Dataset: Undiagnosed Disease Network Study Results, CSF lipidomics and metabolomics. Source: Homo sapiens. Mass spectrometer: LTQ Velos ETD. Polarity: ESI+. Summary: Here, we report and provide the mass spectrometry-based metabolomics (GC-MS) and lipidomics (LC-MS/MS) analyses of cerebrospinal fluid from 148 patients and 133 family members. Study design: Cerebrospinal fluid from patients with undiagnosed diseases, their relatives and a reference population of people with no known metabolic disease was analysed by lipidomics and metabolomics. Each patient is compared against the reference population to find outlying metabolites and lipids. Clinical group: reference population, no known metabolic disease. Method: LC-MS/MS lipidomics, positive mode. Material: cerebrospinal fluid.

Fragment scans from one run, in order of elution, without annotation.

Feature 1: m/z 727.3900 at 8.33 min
168.905;2.3
199.202;3.0
233.893;3.1
237.968;2.9
239.032;5.3
343.054;3.2
357.934;2.8
369.181;6.7
371.125;11.0
427.189;53.4
453.182;3.1
462.483;2.8
539.919;2.7
557.204;3.4
613.270;34.5
615.219;8.4
621.905;3.0
669.333;100.0
671.276;26.7
727.395;24.0

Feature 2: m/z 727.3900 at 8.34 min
427.166;10.2
667.283;2.5
669.356;100.0
671.308;16.0
701.792;2.3
709.294;3.9

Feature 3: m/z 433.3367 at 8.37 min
120.103;2.5
133.076;13.3
163.169;2.1
166.056;15.1
167.096;9.5
205.101;14.0
206.084;10.9
223.125;100.0
372.352;5.0
373.286;16.3
400.340;19.8
401.326;59.9
415.489;49.6
416.367;2.5

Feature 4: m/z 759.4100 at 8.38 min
184.074;2.1
241.063;7.3
245.094;12.3
301.157;3.2
371.199;5.6
401.210;100.0
402.213;19.4
645.297;2.3
701.359;32.8
702.363;11.6

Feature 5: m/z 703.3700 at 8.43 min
101.060;2.1
189.032;21.6
190.035;6.5
241.063;26.6
242.067;14.4
243.068;2.5
245.095;46.5
246.098;25.1
247.100;4.6
301.157;3.1
302.161;2.4
372.203;2.1
401.210;68.6
402.213;100.0
403.216;32.0

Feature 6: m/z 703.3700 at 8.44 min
189.089;2.7
241.115;2.5
245.108;3.8
371.234;2.3
372.247;2.7
401.358;74.7
402.148;100.0
403.022;13.1
646.303;8.1

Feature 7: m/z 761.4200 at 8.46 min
701.548;12.2
702.378;100.0
703.314;15.1

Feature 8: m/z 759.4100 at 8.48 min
241.063;5.7
245.094;11.2
301.155;3.3
371.199;6.0
401.210;100.0
645.299;2.5
701.360;37.3

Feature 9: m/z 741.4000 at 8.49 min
219.174;2.1
369.184;11.3
522.335;3.0
571.219;2.9
599.253;2.5
627.287;29.6
683.349;100.0

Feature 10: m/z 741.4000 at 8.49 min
683.391;100.0
723.550;2.1

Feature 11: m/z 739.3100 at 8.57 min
219.174;26.4
303.092;13.6
401.262;4.7
519.078;7.9
521.311;100.0
533.211;6.9
721.527;10.7

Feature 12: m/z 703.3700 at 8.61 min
184.074;3.6
189.032;20.8
190.034;6.9
191.036;2.7
241.063;24.8
242.066;17.6
243.069;6.1
245.094;48.5
246.098;29.7
247.099;8.6
301.155;2.4
401.210;63.3
402.213;100.0
403.216;62.4
703.378;7.4

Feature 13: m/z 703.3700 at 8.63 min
189.042;2.1
241.084;3.7
245.015;5.9
246.143;2.6
371.293;3.0
372.199;4.6
373.208;2.3
401.168;70.3
402.182;100.0
403.155;75.1
403.891;2.1
503.393;3.2
630.263;2.4
643.347;7.4
644.314;5.3
645.219;3.5
646.254;6.9
647.226;12.7
685.376;15.9
686.471;15.6
694.826;2.5

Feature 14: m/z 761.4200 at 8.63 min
97.127;9.8
133.086;33.8
184.073;39.8
191.114;11.8
338.793;10.2
342.221;12.3
387.425;12.2
401.210;59.4
402.213;100.0
403.218;31.7
446.928;12.3
543.319;31.6
563.561;10.3
670.837;12.9
702.369;32.3
703.370;23.7

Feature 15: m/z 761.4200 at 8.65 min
543.333;9.7
544.329;4.2
547.519;5.9
631.370;3.6
660.575;3.5
667.512;3.1
673.309;7.9
674.228;4.2
675.886;6.0
676.649;4.5
677.425;5.2
684.597;3.8
685.569;3.2
696.083;3.1
699.423;3.4
701.371;23.6
702.443;61.8
703.435;100.0
716.580;6.1
717.585;7.3
718.475;5.1
723.036;3.7
725.379;3.7
726.582;6.1
742.980;12.6
743.709;31.1
744.624;13.7
753.428;7.0

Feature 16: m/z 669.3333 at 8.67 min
181.027;18.7
189.032;3.2
227.048;3.2
245.095;8.0
283.110;12.7
313.121;31.5
339.173;3.1
353.189;2.7
369.184;100.0
383.200;3.4
501.146;4.4
557.208;55.4
613.271;92.8
669.334;41.3

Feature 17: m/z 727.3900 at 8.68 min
427.132;13.0
453.344;2.3
555.199;3.3
558.475;2.8
579.386;2.3
639.236;5.6
642.264;4.1
649.494;2.7
653.476;3.5
663.330;3.6
664.498;2.1
667.502;12.2
669.329;100.0
671.312;26.6
679.402;2.1
682.411;2.1
684.184;3.1
695.505;3.0
709.206;15.7

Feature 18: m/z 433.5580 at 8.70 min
114.067;4.1
133.083;100.0

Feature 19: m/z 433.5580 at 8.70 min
91.113;2.9
133.029;100.0
141.139;2.1
275.028;3.0
289.263;2.4
321.073;2.4
322.940;2.2
373.212;3.7
374.180;2.7
375.140;3.0
397.107;2.4
403.296;3.7
415.338;19.1
416.214;9.5

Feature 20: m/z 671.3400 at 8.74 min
181.027;24.1
182.030;4.8
189.032;3.8
227.048;3.3
245.095;7.9
246.098;3.8
283.110;10.0
284.114;9.2
313.121;25.3
314.124;21.6
315.126;5.2
340.176;2.4
354.192;2.5
369.184;64.8
370.187;88.0
371.190;25.7
384.203;2.9
502.149;3.7
557.208;15.2
558.212;54.3
559.214;26.7
613.270;13.0
614.274;100.0
615.277;59.1
671.340;31.2

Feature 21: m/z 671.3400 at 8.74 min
369.261;3.9
370.249;4.8
558.300;4.8
613.692;20.8
614.418;100.0
615.263;26.9

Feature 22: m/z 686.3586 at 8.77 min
255.241;5.9
350.281;6.9
355.012;8.7
363.244;6.6
387.115;4.1
393.286;4.1
429.159;5.8
431.319;4.1
468.209;9.5
477.285;4.6
536.146;4.5
559.112;4.7
589.959;6.2
601.413;9.4
602.286;5.3
605.970;10.0
609.621;7.2
614.372;5.9
623.505;4.3
626.606;11.3
628.703;4.5
641.490;5.5
643.119;5.5
657.544;4.3
658.159;4.8
667.385;6.4
668.478;16.9
669.488;100.0

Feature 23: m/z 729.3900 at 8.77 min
267.079;3.6
613.423;7.2
614.295;7.1
641.258;2.4
667.446;2.1
669.335;43.4
670.408;56.7
671.381;100.0
711.668;7.0
729.388;62.0

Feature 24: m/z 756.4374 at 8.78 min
457.152;3.2
485.323;2.6
538.295;2.7
582.455;2.7
613.320;15.5
623.474;4.6
626.431;5.0
652.342;2.5
653.162;2.8
653.854;2.5
665.341;3.4
669.307;100.0
670.138;3.5
671.450;3.7
682.770;3.3
696.742;7.8
697.940;9.9
699.120;3.2
704.363;3.4
707.696;9.9
713.549;15.5
718.358;3.6
721.435;7.6
724.566;5.7
738.468;7.3
739.427;6.6
747.485;3.4
756.448;25.7

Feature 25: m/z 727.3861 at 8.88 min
167.007;3.1
251.208;5.8
269.148;6.1
301.363;3.1
325.135;7.5
359.335;2.8
367.182;2.8
409.071;10.2
421.438;3.7
441.212;14.9
469.274;11.2
509.175;5.7
521.503;7.2
535.101;10.4
613.125;7.9
615.543;5.1
636.253;7.0
645.252;13.6
651.444;16.1
654.063;4.2
666.904;13.2
667.526;11.5
669.343;100.0
683.078;5.7
684.170;11.4
687.519;19.4
691.493;3.8
709.540;7.4

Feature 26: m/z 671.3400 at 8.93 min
181.026;23.1
182.030;6.3
183.031;3.0
189.030;2.9
195.042;5.2
227.046;2.8
245.094;6.3
246.097;4.0
283.110;7.8
284.114;7.3
285.114;3.4
313.121;24.1
314.124;23.8
315.126;8.1
339.170;2.6
369.184;54.4
370.187;79.2
371.189;42.8
384.204;3.1
502.144;2.2
503.148;2.8
557.210;9.4
558.212;38.6
559.214;45.1
613.271;5.4
614.274;66.8
615.276;100.0
671.336;52.2

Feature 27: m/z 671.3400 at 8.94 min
369.159;2.4
370.151;3.5
371.177;2.8
558.245;2.6
559.183;4.2
613.342;6.0
614.290;37.1
615.252;100.0
615.979;3.7
653.399;4.1
654.460;3.0

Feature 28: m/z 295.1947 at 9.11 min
95.118;5.6
97.125;8.6
109.141;6.7
111.152;4.3
123.119;14.4
151.141;7.4
165.156;4.4
179.231;6.9
181.134;8.2
193.202;5.8
195.191;8.6
199.088;13.0
207.180;9.3
209.011;4.5
211.199;3.0
219.236;6.1
221.258;6.4
235.245;39.4
237.146;8.4
239.194;5.7
249.250;11.0
251.126;8.0
253.182;8.8
259.282;9.3
263.212;28.7
267.231;11.8
277.202;100.0
278.280;12.5

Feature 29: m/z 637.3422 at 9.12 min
165.032;14.3
229.100;2.7
239.084;2.2
241.064;7.4
297.126;12.1
337.025;2.8
353.189;100.0
393.088;6.1
525.161;9.0
525.227;21.2
581.216;16.7
581.288;87.5
637.345;99.3

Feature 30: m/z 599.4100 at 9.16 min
91.081;3.7
92.003;3.3
133.087;11.1
143.934;3.9
146.982;10.9
177.113;5.0
181.084;5.5
184.809;3.1
219.175;97.6
220.178;100.0
221.182;38.5
255.233;5.2
295.156;4.8
352.082;3.3
523.976;3.3
525.185;3.9
539.314;6.6
543.195;11.3
553.410;3.9
558.641;3.7
590.751;3.5
